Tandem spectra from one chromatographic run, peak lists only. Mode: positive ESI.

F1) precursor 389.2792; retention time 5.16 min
(133.106, 38)
(135.121, 29)
(145.106, 42)
(147.121, 47)
(157.106, 34)
(159.121, 82)
(161.137, 33)
(173.137, 31)
(197.136, 32)
(199.151, 30)
(335.240, 72)
(353.250, 100)
(355.265, 89)
(371.263, 37)

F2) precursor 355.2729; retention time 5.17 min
(133.106, 52)
(143.091, 100)
(145.105, 100)
(147.121, 68)
(157.106, 71)
(159.122, 80)
(183.121, 69)
(185.137, 77)
(209.138, 47)
(225.167, 55)
(235.154, 61)
(253.162, 55)
(271.172, 46)
(297.186, 64)

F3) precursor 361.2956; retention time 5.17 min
(147.084, 26)
(151.080, 28)
(157.106, 16)
(161.102, 18)
(163.079, 29)
(175.080, 17)
(175.117, 21)
(203.110, 16)
(245.194, 22)
(273.188, 23)
(324.293, 100)
(325.296, 21)
(341.320, 57)
(344.260, 27)

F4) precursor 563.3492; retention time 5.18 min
(85.035, 19)
(121.106, 10)
(126.027, 46)
(135.122, 10)
(144.107, 15)
(277.219, 36)
(361.238, 9)
(379.251, 13)
(402.232, 10)
(437.338, 26)
(438.325, 100)
(439.329, 32)
(561.311, 16)
(561.342, 21)

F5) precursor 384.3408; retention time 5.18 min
(72.087, 13)
(81.076, 7)
(107.090, 7)
(109.107, 7)
(121.106, 6)
(133.106, 9)
(135.121, 6)
(145.108, 7)
(157.106, 6)
(330.280, 6)
(348.293, 100)
(349.297, 37)
(365.320, 42)
(366.320, 14)

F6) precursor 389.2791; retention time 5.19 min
(107.090, 28)
(121.106, 29)
(133.106, 47)
(145.105, 37)
(147.121, 39)
(157.106, 32)
(159.121, 80)
(161.138, 33)
(185.136, 28)
(199.153, 39)
(335.241, 69)
(353.250, 100)
(355.265, 86)
(371.261, 40)

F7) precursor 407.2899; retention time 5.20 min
(145.106, 22)
(147.122, 17)
(157.105, 18)
(171.121, 19)
(197.136, 24)
(199.153, 20)
(213.168, 46)
(227.146, 17)
(243.142, 33)
(307.246, 37)
(335.240, 28)
(353.252, 100)
(354.253, 24)
(371.260, 42)

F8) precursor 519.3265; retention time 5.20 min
(197.111, 4)
(197.131, 5)
(200.148, 3)
(215.122, 6)
(227.157, 4)
(310.184, 3)
(328.205, 5)
(447.295, 100)
(448.298, 24)
(449.300, 3)

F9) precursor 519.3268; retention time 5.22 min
(215.121, 3)
(328.205, 2)
(447.295, 100)
(448.298, 25)
(449.301, 3)

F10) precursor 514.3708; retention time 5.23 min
(103.080, 14)
(112.117, 3)
(117.096, 5)
(131.075, 84)
(132.078, 7)
(146.102, 3)
(175.136, 4)
(189.115, 6)
(259.183, 16)
(260.187, 2)
(287.179, 6)
(415.221, 2)
(447.295, 100)
(512.276, 6)

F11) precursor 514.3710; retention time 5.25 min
(103.081, 13)
(112.117, 12)
(116.076, 3)
(117.096, 5)
(131.075, 79)
(132.078, 5)
(146.101, 6)
(175.138, 3)
(189.117, 6)
(229.158, 3)
(259.183, 40)
(260.186, 5)
(287.179, 15)
(447.294, 100)

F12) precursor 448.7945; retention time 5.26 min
(124.080, 31)
(133.106, 10)
(140.112, 27)
(145.105, 9)
(147.122, 9)
(159.121, 15)
(161.137, 10)
(253.194, 19)
(355.265, 31)
(356.266, 10)
(429.235, 28)
(430.237, 9)
(446.266, 17)
(447.244, 100)

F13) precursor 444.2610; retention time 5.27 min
(121.107, 3)
(122.065, 18)
(122.101, 3)
(124.081, 11)
(138.096, 100)
(139.098, 8)
(140.112, 12)
(207.153, 15)
(233.165, 3)
(235.146, 7)
(251.178, 41)
(252.183, 5)
(253.195, 4)
(279.173, 7)

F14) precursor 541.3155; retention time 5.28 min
(116.075, 17)
(120.085, 15)
(138.096, 56)
(139.099, 7)
(140.111, 11)
(207.152, 12)
(235.147, 9)
(251.179, 100)
(252.182, 15)
(263.143, 22)
(279.174, 49)
(280.176, 11)
(426.240, 19)
(427.243, 7)

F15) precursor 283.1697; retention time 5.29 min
(95.090, 15)
(121.105, 15)
(133.106, 16)
(177.016, 27)
(190.098, 18)
(193.977, 28)
(196.097, 20)
(200.118, 15)
(206.118, 45)
(215.123, 69)
(224.129, 100)
(233.133, 20)
(235.002, 68)
(236.006, 18)

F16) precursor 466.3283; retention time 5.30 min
(85.034, 55)
(123.049, 91)
(124.053, 8)
(137.064, 7)
(144.107, 14)
(147.121, 7)
(149.065, 7)
(163.080, 10)
(277.221, 24)
(305.214, 100)
(306.217, 26)
(337.227, 9)
(407.246, 21)
(447.241, 17)

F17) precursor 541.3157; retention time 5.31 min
(116.075, 18)
(120.086, 16)
(131.075, 13)
(138.096, 56)
(207.152, 14)
(235.148, 10)
(251.178, 100)
(252.183, 18)
(263.142, 21)
(279.173, 52)
(280.177, 13)
(331.083, 25)
(426.240, 20)
(427.246, 8)

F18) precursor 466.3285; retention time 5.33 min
(85.034, 58)
(123.049, 100)
(124.053, 9)
(137.063, 7)
(144.107, 22)
(159.120, 5)
(163.080, 8)
(277.220, 24)
(278.222, 5)
(305.214, 100)
(306.217, 26)
(407.246, 26)
(408.246, 6)
(447.241, 6)

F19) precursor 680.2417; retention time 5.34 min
(525.134, 96)
(526.138, 54)
(527.133, 50)
(528.128, 35)
(530.120, 10)
(542.135, 83)
(543.142, 100)
(544.139, 48)
(545.133, 54)
(546.133, 19)
(648.199, 22)
(649.204, 23)
(650.206, 19)
(651.210, 11)

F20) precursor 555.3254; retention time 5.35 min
(85.034, 42)
(105.075, 36)
(119.091, 45)
(122.033, 22)
(130.054, 69)
(130.091, 23)
(133.105, 23)
(144.106, 51)
(147.122, 18)
(164.042, 34)
(189.168, 100)
(243.150, 26)
(333.209, 58)
(394.296, 19)

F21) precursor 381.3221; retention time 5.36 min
(135.085, 24)
(149.100, 19)
(151.080, 56)
(163.080, 62)
(165.095, 16)
(175.116, 16)
(247.210, 20)
(257.192, 17)
(275.203, 43)
(292.230, 41)
(346.276, 100)
(347.280, 24)
(363.304, 90)
(364.306, 20)

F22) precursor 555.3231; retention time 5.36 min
(85.034, 45)
(105.075, 29)
(119.090, 51)
(122.032, 27)
(130.055, 100)
(130.090, 26)
(133.106, 30)
(144.105, 49)
(164.041, 32)
(189.168, 71)
(243.150, 20)
(333.209, 67)
(426.268, 20)
(553.295, 21)

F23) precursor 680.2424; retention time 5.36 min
(288.089, 14)
(525.134, 100)
(526.136, 58)
(527.133, 48)
(528.135, 37)
(542.133, 83)
(543.141, 84)
(544.138, 58)
(545.134, 42)
(546.136, 21)
(547.124, 14)
(648.201, 25)
(649.208, 25)
(650.209, 14)

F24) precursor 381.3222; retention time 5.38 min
(135.085, 19)
(149.101, 14)
(151.080, 64)
(163.080, 51)
(165.094, 14)
(177.095, 11)
(247.210, 16)
(257.194, 17)
(275.204, 48)
(292.231, 31)
(346.276, 97)
(347.281, 20)
(363.304, 100)
(364.307, 20)

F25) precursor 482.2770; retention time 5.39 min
(86.102, 17)
(158.101, 37)
(169.138, 21)
(176.111, 100)
(177.114, 15)
(188.147, 37)
(245.168, 23)
(279.176, 17)
(289.194, 100)
(290.197, 25)
(317.183, 25)
(335.192, 71)
(336.196, 14)
(353.203, 66)

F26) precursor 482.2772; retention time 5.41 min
(86.102, 12)
(158.101, 22)
(162.117, 11)
(169.139, 12)
(176.111, 57)
(188.147, 19)
(241.158, 13)
(245.168, 13)
(289.194, 47)
(317.183, 23)
(335.192, 100)
(336.196, 17)
(353.201, 80)
(354.207, 15)

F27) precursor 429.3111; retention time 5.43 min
(85.034, 100)
(121.106, 21)
(135.121, 32)
(144.107, 20)
(145.107, 26)
(147.121, 29)
(159.119, 27)
(287.225, 82)
(325.239, 48)
(355.266, 55)
(356.268, 24)
(373.274, 24)
(395.296, 28)
(413.307, 38)

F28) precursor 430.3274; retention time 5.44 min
(85.034, 100)
(135.121, 19)
(144.106, 23)
(147.122, 20)
(159.121, 19)
(161.138, 15)
(205.200, 20)
(223.209, 29)
(287.225, 63)
(325.239, 33)
(355.266, 29)
(356.270, 22)
(395.297, 16)
(413.307, 35)

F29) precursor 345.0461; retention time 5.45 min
(105.075, 5)
(119.089, 5)
(121.105, 5)
(240.039, 6)
(240.234, 40)
(241.047, 73)
(241.238, 6)
(242.050, 12)
(258.008, 48)
(259.012, 5)
(299.033, 100)
(300.036, 13)
(301.033, 8)
(330.284, 5)

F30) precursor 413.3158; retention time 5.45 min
(95.091, 43)
(107.091, 39)
(121.106, 44)
(133.105, 38)
(145.105, 74)
(147.121, 39)
(157.106, 38)
(159.122, 100)
(173.136, 40)
(183.121, 33)
(199.150, 50)
(253.202, 40)
(355.267, 32)
(395.299, 89)

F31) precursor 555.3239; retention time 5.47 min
(85.034, 79)
(119.090, 23)
(122.032, 28)
(130.091, 59)
(133.106, 23)
(144.106, 48)
(164.042, 26)
(183.069, 26)
(189.168, 36)
(203.184, 24)
(231.178, 17)
(274.114, 31)
(333.209, 100)
(334.213, 25)

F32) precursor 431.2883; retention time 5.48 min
(85.034, 21)
(133.105, 13)
(147.121, 12)
(159.121, 15)
(199.153, 12)
(287.225, 16)
(355.266, 100)
(356.270, 46)
(357.272, 17)
(373.277, 13)
(411.224, 40)
(412.228, 13)
(413.310, 15)
(429.233, 52)

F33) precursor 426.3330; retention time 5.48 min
(145.105, 5)
(147.121, 7)
(159.122, 7)
(161.137, 5)
(199.152, 5)
(213.168, 7)
(245.157, 6)
(247.173, 6)
(261.189, 4)
(337.257, 5)
(355.266, 100)
(356.270, 24)
(373.276, 15)
(411.222, 6)

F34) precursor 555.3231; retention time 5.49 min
(85.034, 100)
(119.090, 24)
(122.032, 24)
(130.091, 51)
(133.105, 21)
(144.106, 51)
(164.042, 24)
(183.069, 27)
(189.169, 32)
(203.183, 20)
(231.178, 20)
(274.115, 35)
(333.210, 95)
(334.213, 20)

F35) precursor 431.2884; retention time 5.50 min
(85.034, 22)
(119.090, 16)
(121.104, 15)
(145.106, 16)
(147.119, 21)
(159.121, 19)
(185.137, 13)
(199.150, 15)
(355.266, 100)
(356.269, 42)
(395.300, 15)
(411.226, 26)
(413.310, 17)
(429.232, 29)

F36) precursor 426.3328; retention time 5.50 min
(145.106, 6)
(147.122, 5)
(159.121, 7)
(199.154, 6)
(213.167, 8)
(227.182, 5)
(245.157, 7)
(247.173, 5)
(255.215, 4)
(261.190, 5)
(337.254, 7)
(355.266, 100)
(356.270, 27)
(373.277, 14)

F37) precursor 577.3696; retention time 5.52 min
(116.075, 5)
(120.085, 3)
(176.111, 7)
(188.148, 3)
(245.167, 3)
(263.143, 6)
(273.164, 3)
(289.194, 23)
(290.198, 3)
(317.189, 9)
(464.257, 3)
(505.336, 100)
(506.340, 25)
(507.341, 5)

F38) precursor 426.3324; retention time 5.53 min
(105.076, 7)
(107.091, 9)
(109.106, 8)
(133.106, 9)
(135.122, 7)
(145.106, 9)
(147.121, 15)
(159.119, 9)
(161.138, 8)
(199.156, 8)
(245.155, 9)
(355.265, 100)
(356.266, 21)
(373.277, 15)

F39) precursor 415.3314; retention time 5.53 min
(107.091, 19)
(133.106, 20)
(145.106, 32)
(147.122, 27)
(159.122, 26)
(161.136, 16)
(173.137, 17)
(199.151, 20)
(213.168, 31)
(289.220, 16)
(395.298, 22)
(397.313, 100)
(398.314, 24)
(413.307, 31)

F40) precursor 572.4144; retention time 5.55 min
(103.081, 17)
(117.096, 6)
(131.075, 100)
(132.078, 9)
(142.943, 2)
(175.137, 5)
(189.116, 9)
(247.157, 3)
(471.280, 4)
(489.293, 2)
(505.337, 65)

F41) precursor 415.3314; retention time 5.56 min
(85.033, 22)
(107.091, 21)
(119.089, 23)
(145.107, 30)
(147.122, 18)
(157.107, 19)
(159.121, 31)
(213.167, 28)
(227.183, 19)
(255.212, 19)
(395.297, 19)
(397.313, 100)
(398.317, 31)
(413.309, 27)

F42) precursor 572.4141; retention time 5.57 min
(103.080, 18)
(117.096, 5)
(131.075, 100)
(132.078, 9)
(175.137, 4)
(189.116, 8)
(247.155, 2)
(505.250, 3)
(505.336, 69)

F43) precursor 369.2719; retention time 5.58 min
(105.074, 19)
(109.106, 15)
(119.092, 18)
(133.107, 22)
(135.122, 17)
(145.105, 19)
(147.120, 17)
(159.121, 31)
(185.135, 17)
(213.166, 19)
(227.185, 21)
(239.184, 22)
(255.214, 17)
(355.265, 100)

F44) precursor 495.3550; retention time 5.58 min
(84.087, 14)
(128.076, 14)
(128.113, 17)
(135.122, 14)
(166.164, 14)
(183.189, 27)
(255.175, 100)
(256.176, 19)
(320.225, 14)
(331.228, 21)
(432.314, 24)
(477.334, 45)
(492.336, 24)
(493.339, 13)

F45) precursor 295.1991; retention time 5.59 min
(121.106, 14)
(123.049, 100)
(133.106, 8)
(134.059, 8)
(147.123, 10)
(149.064, 9)
(154.080, 25)
(163.079, 13)
(174.095, 42)
(191.062, 8)
(203.116, 53)
(232.140, 12)
(249.102, 10)
(277.179, 8)

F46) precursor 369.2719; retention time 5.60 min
(93.075, 51)
(95.091, 42)
(107.092, 70)
(133.106, 39)
(147.122, 69)
(159.123, 78)
(161.136, 52)
(171.119, 56)
(199.152, 40)
(213.170, 41)
(273.188, 43)
(334.312, 53)
(355.265, 100)
(367.243, 72)

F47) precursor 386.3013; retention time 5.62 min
(95.091, 22)
(109.106, 23)
(133.106, 25)
(145.103, 20)
(155.090, 33)
(157.107, 23)
(173.101, 39)
(183.121, 36)
(197.137, 22)
(210.144, 49)
(311.202, 67)
(351.237, 29)
(369.245, 100)
(370.249, 30)

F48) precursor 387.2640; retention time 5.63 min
(95.090, 27)
(109.107, 25)
(119.089, 22)
(155.089, 31)
(157.105, 24)
(173.100, 45)
(183.120, 49)
(197.137, 29)
(210.145, 38)
(211.149, 25)
(311.203, 98)
(351.233, 24)
(369.244, 100)
(370.249, 27)

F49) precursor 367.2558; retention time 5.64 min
(93.074, 89)
(95.094, 83)
(107.090, 67)
(109.108, 79)
(133.107, 67)
(137.069, 53)
(143.091, 53)
(155.088, 79)
(334.314, 100)
(348.291, 64)
(351.342, 52)
(365.263, 76)

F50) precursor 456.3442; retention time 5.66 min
(85.034, 100)
(95.090, 20)
(121.106, 41)
(135.121, 43)
(144.106, 42)
(147.121, 21)
(149.137, 24)
(161.137, 18)
(259.209, 21)
(277.219, 97)
(278.222, 25)
(361.239, 22)
(379.249, 31)
(449.259, 21)

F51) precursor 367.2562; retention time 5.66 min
(95.091, 51)
(105.073, 42)
(119.090, 58)
(133.110, 33)
(137.064, 49)
(161.137, 45)
(334.319, 33)
(348.290, 42)
(365.196, 42)
(365.268, 94)
(365.314, 100)

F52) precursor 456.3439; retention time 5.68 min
(85.034, 100)
(95.091, 12)
(107.090, 17)
(121.106, 32)
(135.121, 37)
(144.107, 26)
(147.121, 13)
(149.137, 16)
(161.137, 12)
(259.209, 14)
(277.220, 65)
(278.224, 13)
(361.241, 17)
(379.251, 22)

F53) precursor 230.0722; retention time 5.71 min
(130.035, 15)
(140.053, 7)
(147.031, 6)
(156.085, 9)
(158.063, 30)
(169.056, 33)
(170.062, 10)
(174.042, 19)
(184.078, 6)
(197.088, 14)
(202.036, 100)
(202.072, 10)
(203.037, 9)
(215.041, 7)

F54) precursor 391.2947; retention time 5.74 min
(107.090, 24)
(133.105, 38)
(145.105, 27)
(147.121, 28)
(159.122, 61)
(161.136, 25)
(173.136, 28)
(215.183, 29)
(327.270, 25)
(337.255, 30)
(353.248, 27)
(355.266, 100)
(356.269, 25)
(373.275, 32)

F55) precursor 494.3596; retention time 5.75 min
(85.034, 45)
(123.049, 80)
(124.052, 7)
(137.065, 6)
(144.106, 15)
(163.080, 6)
(165.095, 7)
(305.250, 23)
(333.244, 100)
(334.247, 26)
(335.250, 4)
(431.252, 6)
(435.277, 22)
(436.279, 9)

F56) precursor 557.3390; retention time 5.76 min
(85.033, 89)
(130.091, 44)
(131.075, 17)
(144.106, 35)
(164.041, 18)
(233.193, 19)
(274.112, 17)
(335.224, 100)
(336.228, 25)
(380.283, 19)
(441.338, 17)
(449.264, 18)
(467.269, 22)
(555.316, 16)

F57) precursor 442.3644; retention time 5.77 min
(85.034, 100)
(95.090, 8)
(107.090, 5)
(109.107, 7)
(119.090, 5)
(121.106, 6)
(123.120, 5)
(133.106, 6)
(144.107, 22)
(145.107, 5)
(147.120, 7)
(161.136, 5)
(249.187, 7)
(263.239, 7)

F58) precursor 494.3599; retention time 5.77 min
(85.034, 41)
(123.049, 75)
(124.052, 6)
(137.064, 4)
(144.106, 13)
(149.064, 4)
(163.079, 6)
(165.094, 13)
(305.250, 23)
(333.245, 100)
(334.247, 26)
(351.255, 4)
(435.276, 20)
(436.277, 6)

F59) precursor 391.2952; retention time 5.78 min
(85.034, 27)
(105.075, 27)
(107.091, 22)
(119.090, 24)
(121.105, 30)
(133.107, 31)
(145.105, 43)
(147.120, 26)
(157.106, 23)
(159.121, 71)
(161.136, 35)
(199.151, 30)
(355.265, 100)
(356.265, 25)

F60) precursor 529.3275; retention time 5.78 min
(170.104, 7)
(188.074, 7)
(195.102, 48)
(196.106, 12)
(313.164, 7)
(329.184, 7)
(355.271, 8)
(391.183, 9)
(447.202, 14)
(487.309, 6)
(509.310, 8)
(511.300, 10)
(513.354, 7)
(527.298, 100)

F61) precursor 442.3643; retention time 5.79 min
(81.076, 8)
(83.092, 6)
(85.034, 100)
(86.037, 7)
(95.092, 10)
(97.106, 7)
(109.105, 10)
(121.106, 8)
(123.122, 6)
(144.106, 25)
(145.107, 7)
(147.120, 7)
(149.136, 6)
(263.241, 7)

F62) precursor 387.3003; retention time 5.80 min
(105.074, 37)
(121.106, 32)
(133.105, 56)
(135.122, 29)
(145.105, 43)
(147.120, 62)
(149.136, 33)
(159.122, 93)
(161.137, 77)
(173.135, 29)
(199.152, 35)
(213.167, 31)
(337.258, 33)
(369.282, 100)

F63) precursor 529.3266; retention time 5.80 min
(109.106, 7)
(147.120, 11)
(165.096, 8)
(188.077, 9)
(195.103, 37)
(197.087, 7)
(384.256, 14)
(447.213, 14)
(511.305, 12)
(511.351, 8)
(513.355, 10)
(514.356, 7)
(526.292, 9)
(527.297, 100)

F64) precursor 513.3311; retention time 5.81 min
(121.106, 4)
(165.098, 5)
(209.118, 12)
(327.196, 33)
(328.197, 10)
(341.175, 5)
(342.181, 6)
(392.121, 8)
(427.249, 9)
(449.263, 8)
(493.296, 4)
(495.312, 17)
(496.318, 9)
(511.304, 100)

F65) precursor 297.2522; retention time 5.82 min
(79.060, 22)
(81.076, 66)
(91.059, 21)
(93.075, 37)
(95.091, 100)
(105.075, 23)
(107.091, 37)
(109.106, 39)
(121.107, 38)
(123.122, 22)
(135.121, 27)
(147.121, 22)
(261.223, 21)
(279.236, 21)

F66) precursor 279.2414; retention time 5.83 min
(67.060, 28)
(79.059, 31)
(81.075, 66)
(93.076, 42)
(95.091, 100)
(105.076, 29)
(107.090, 52)
(109.105, 48)
(121.105, 30)
(131.090, 35)
(135.122, 31)
(147.121, 27)
(161.137, 30)
(235.004, 44)

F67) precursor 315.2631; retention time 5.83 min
(81.076, 62)
(93.075, 36)
(95.091, 100)
(107.091, 37)
(109.106, 85)
(121.106, 38)
(123.121, 28)
(133.106, 27)
(135.121, 36)
(145.106, 22)
(147.121, 31)
(149.137, 21)
(161.137, 26)
(279.237, 22)

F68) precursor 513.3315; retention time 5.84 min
(146.066, 6)
(204.139, 7)
(209.118, 10)
(238.126, 13)
(327.196, 29)
(351.213, 7)
(352.219, 7)
(413.242, 10)
(427.245, 6)
(431.250, 11)
(447.238, 8)
(449.260, 17)
(495.309, 18)
(511.306, 100)

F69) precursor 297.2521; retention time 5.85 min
(67.060, 24)
(79.062, 24)
(81.075, 57)
(93.076, 61)
(95.091, 100)
(105.076, 24)
(107.091, 48)
(109.106, 79)
(119.091, 32)
(121.106, 58)
(133.106, 21)
(135.121, 39)
(161.138, 25)
(279.236, 21)

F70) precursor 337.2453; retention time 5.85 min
(121.106, 14)
(173.135, 13)
(321.257, 28)
(335.223, 100)

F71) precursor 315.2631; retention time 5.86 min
(81.076, 84)
(93.075, 36)
(95.091, 100)
(107.091, 38)
(109.106, 83)
(119.090, 31)
(121.106, 53)
(123.122, 31)
(133.106, 33)
(135.122, 48)
(147.121, 27)
(155.113, 24)
(161.137, 31)
(279.234, 29)

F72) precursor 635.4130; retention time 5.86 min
(131.075, 3)
(563.378, 100)
(564.381, 32)
(565.385, 5)

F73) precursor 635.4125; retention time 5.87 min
(131.075, 3)
(563.378, 100)
(564.382, 28)
(565.385, 5)

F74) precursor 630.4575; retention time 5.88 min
(103.080, 14)
(117.096, 9)
(131.075, 100)
(132.079, 9)
(175.138, 6)
(189.116, 12)
(247.158, 5)
(305.198, 3)
(563.379, 43)

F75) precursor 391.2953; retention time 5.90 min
(145.105, 61)
(147.122, 18)
(149.137, 21)
(159.121, 14)
(161.137, 13)
(199.152, 25)
(201.167, 16)
(213.167, 17)
(215.183, 22)
(309.260, 100)
(310.264, 23)
(337.256, 22)
(355.265, 52)
(356.269, 13)

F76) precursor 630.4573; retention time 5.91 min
(103.080, 21)
(117.097, 7)
(131.075, 100)
(132.079, 4)
(149.085, 2)
(171.104, 2)
(175.137, 4)
(189.116, 14)
(247.158, 7)
(309.230, 3)
(563.377, 44)
(564.383, 2)

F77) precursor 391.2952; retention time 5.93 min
(107.090, 13)
(145.106, 69)
(147.121, 17)
(149.137, 28)
(159.122, 18)
(199.152, 26)
(201.167, 20)
(213.168, 20)
(215.184, 23)
(227.182, 13)
(309.260, 100)
(310.266, 24)
(337.255, 25)
(355.266, 57)

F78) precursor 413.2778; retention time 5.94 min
(107.089, 61)
(109.107, 90)
(133.106, 78)
(135.122, 59)
(147.121, 100)
(157.106, 55)
(159.121, 85)
(161.137, 69)
(252.191, 89)
(253.195, 72)
(335.196, 49)
(353.202, 67)
(367.220, 62)
(395.297, 70)

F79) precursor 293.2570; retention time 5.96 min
(67.061, 23)
(79.060, 20)
(81.076, 100)
(93.075, 34)
(95.091, 93)
(105.076, 17)
(107.091, 26)
(109.107, 46)
(121.106, 26)
(123.121, 14)
(135.121, 25)
(145.107, 16)
(149.137, 17)
(173.136, 15)

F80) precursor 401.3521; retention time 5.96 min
(107.091, 35)
(121.106, 32)
(133.106, 35)
(135.121, 48)
(147.121, 59)
(149.137, 42)
(161.137, 51)
(163.152, 29)
(175.152, 38)
(201.167, 39)
(215.183, 38)
(365.323, 39)
(383.333, 100)
(384.339, 28)

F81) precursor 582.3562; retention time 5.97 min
(128.056, 3)
(146.064, 100)
(147.069, 9)
(174.060, 54)
(175.062, 5)
(192.070, 60)
(193.074, 8)
(355.269, 8)
(356.267, 3)
(373.275, 2)
(481.328, 3)
(579.310, 2)
(579.356, 3)

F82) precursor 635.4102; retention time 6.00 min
(95.091, 4)
(107.090, 3)
(130.055, 11)
(130.092, 4)
(131.092, 5)
(133.104, 4)
(144.107, 9)
(145.104, 4)
(411.241, 3)
(536.237, 3)
(561.357, 7)
(563.377, 29)
(564.383, 11)
(633.363, 100)

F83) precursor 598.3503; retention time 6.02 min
(146.065, 38)
(147.067, 3)
(162.059, 100)
(163.063, 9)
(190.054, 59)
(191.057, 8)
(208.064, 86)
(209.068, 12)
(245.154, 4)
(337.255, 7)
(355.266, 66)
(356.270, 21)
(357.276, 4)
(462.269, 9)

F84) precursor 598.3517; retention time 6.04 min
(146.064, 88)
(147.068, 7)
(162.059, 99)
(163.062, 13)
(190.054, 86)
(191.058, 11)
(208.064, 100)
(209.067, 13)
(245.156, 6)
(319.243, 5)
(337.254, 8)
(355.266, 100)
(356.269, 30)
(462.269, 9)

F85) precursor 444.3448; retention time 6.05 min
(85.034, 89)
(109.106, 13)
(133.106, 15)
(144.106, 19)
(147.122, 19)
(149.100, 12)
(151.079, 47)
(191.111, 53)
(205.200, 18)
(223.210, 13)
(287.225, 57)
(325.239, 39)
(415.204, 100)
(416.207, 33)

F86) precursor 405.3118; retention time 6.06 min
(81.076, 16)
(95.091, 27)
(105.076, 16)
(107.091, 17)
(126.027, 35)
(133.107, 18)
(135.121, 14)
(147.121, 21)
(159.120, 46)
(161.139, 14)
(279.235, 100)
(280.239, 19)
(355.266, 16)
(369.285, 36)

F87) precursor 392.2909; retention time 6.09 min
(85.034, 100)
(86.037, 7)
(91.060, 9)
(95.091, 7)
(105.074, 10)
(107.090, 8)
(119.091, 11)
(133.071, 7)
(133.105, 13)
(144.105, 7)
(147.123, 8)
(183.069, 16)
(203.184, 8)
(333.209, 23)

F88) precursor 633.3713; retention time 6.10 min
(85.034, 89)
(119.090, 36)
(122.031, 36)
(130.090, 100)
(131.090, 39)
(144.107, 86)
(145.106, 28)
(164.042, 39)
(183.068, 27)
(274.114, 52)
(411.257, 63)
(456.312, 31)
(472.342, 30)
(563.378, 66)

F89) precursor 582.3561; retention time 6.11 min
(128.054, 4)
(146.065, 100)
(147.068, 10)
(161.138, 2)
(162.060, 7)
(174.059, 54)
(175.063, 9)
(190.054, 3)
(192.069, 70)
(193.073, 5)
(208.064, 4)
(337.253, 3)
(355.267, 13)
(356.268, 4)

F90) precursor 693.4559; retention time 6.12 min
(131.075, 8)
(621.419, 100)
(622.421, 36)
(623.427, 10)

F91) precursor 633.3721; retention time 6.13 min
(79.061, 24)
(85.034, 79)
(91.059, 26)
(107.092, 25)
(122.032, 39)
(130.091, 100)
(131.089, 41)
(144.106, 61)
(183.071, 24)
(274.116, 61)
(411.258, 31)
(456.312, 27)
(504.316, 31)
(563.377, 95)

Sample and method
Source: Mus musculus
Instrument: impact
Sample: material: feces; extract: 50% methanol; infection phase: post; treatment: Trypanosoma cruzi infection (CL+Luc); latitude and longitude as deposited: 32.84 N, 117.26 W; time: day 14 post-infection; method: LC-MS C18 positive ESI, maXis Impact; health: Chagas disease (infected)
